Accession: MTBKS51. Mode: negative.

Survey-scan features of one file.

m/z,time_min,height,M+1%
305.915,0.74,2.9e1,-
118.966,0.75,4.1e1,-
540.727,0.82,4.9e1,-
359.967,0.86,4.8e1,-
131.033,0.90,1.4e1,-
354.063,0.90,1.1e1,-
700.964,0.92,4.9e1,-
165.909,0.93,3.3e1,-
137.916,0.94,4.2e1,-
126.904,0.94,3.9e1,-
194.933,0.95,4.4e1,-
129.017,0.95,3.7e1,-
101.023,0.95,3.3e1,-
491.981,0.96,4.5e1,-
343.105,0.96,4.4e1,-
957.069,0.96,4.3e1,-
576.010,0.96,3.8e1,-
477.021,0.96,3.4e1,-
640.975,0.96,2.9e1,-
837.079,0.96,2.4e1,-
195.904,0.96,3.2e1,-
458.024,0.96,2.9e1,-
362.711,0.97,4.1e1,-
605.002,0.98,1.8e1,-
143.037,0.99,9.9e0,-
710.928,1.00,4.3e1,-
700.966,1.00,3.0e1,-
194.928,1.00,2.5e1,-
137.008,1.01,3.2e1,-
713.913,1.01,2.7e1,-
760.082,1.01,2.2e1,-
134.021,1.01,1.3e1,-
700.953,1.01,3.5e1,-
612.946,1.02,3.5e1,-
286.805,1.02,1.8e1,-
234.883,1.02,1.7e1,-
570.045,1.02,1.1e1,-
777.019,1.02,6.1e0,-
614.928,1.03,1.3e1,-
738.908,1.04,3.1e1,-
492.987,1.04,2.7e1,-
628.914,1.04,2.0e1,-
145.013,1.04,1.8e1,-
748.873,1.05,2.2e1,-
346.821,1.05,2.0e1,-
116.930,1.05,1.1e1,-
784.887,1.05,7.1e0,-
215.068,1.06,9.1e0,-
540.038,1.07,1.9e1,-
183.012,1.07,1.5e1,-
230.846,1.07,1.3e1,-
161.042,1.07,1.1e1,-
101.025,1.07,1.0e1,-
590.966,1.07,7.1e0,-
643.161,1.07,2.7e1,-
568.040,1.07,2.0e1,-
134.015,1.07,1.0e1,-
111.005,1.09,8.0e0,-
784.887,1.09,7.1e0,-
323.884,1.10,2.3e1,-
617.948,1.10,2.2e1,-
245.046,1.10,8.1e0,-
567.054,1.11,2.7e1,-
299.018,1.11,1.4e1,-
322.855,1.12,1.5e1,-
103.917,1.12,7.1e0,-
323.891,1.13,2.0e1,-
152.896,1.13,1.9e1,-
145.014,1.13,8.9e0,-
577.929,1.15,1.2e1,-
333.056,1.17,1.1e1,-
496.935,1.17,8.1e0,-
259.020,1.18,1.7e1,-
324.881,1.18,1.1e1,-
503.150,1.18,3.8e1,-
210.084,1.18,2.4e1,-
479.952,1.18,1.7e1,-
666.056,1.18,1.3e1,-
308.068,1.19,2.1e1,-
535.028,1.19,1.7e1,-
146.041,1.19,1.6e1,-
254.078,1.20,3.9e1,-
457.956,1.20,2.4e1,-
338.062,1.20,1.9e1,-
116.924,1.20,1.0e1,-
127.050,1.21,1.1e1,-
461.830,1.21,1.0e1,-
441.993,1.22,2.6e1,-
288.062,1.22,2.4e1,-
273.084,1.22,1.3e1,-
143.045,1.23,3.5e1,-
173.006,1.23,2.3e1,-
112.987,1.23,2.2e1,-
210.089,1.23,2.1e1,-
323.895,1.23,2.0e1,-
176.028,1.23,1.7e1,-
740.989,1.23,1.6e1,-
294.954,1.23,8.4e0,-
436.034,1.23,2.5e1,-
112.984,1.23,1.9e1,-
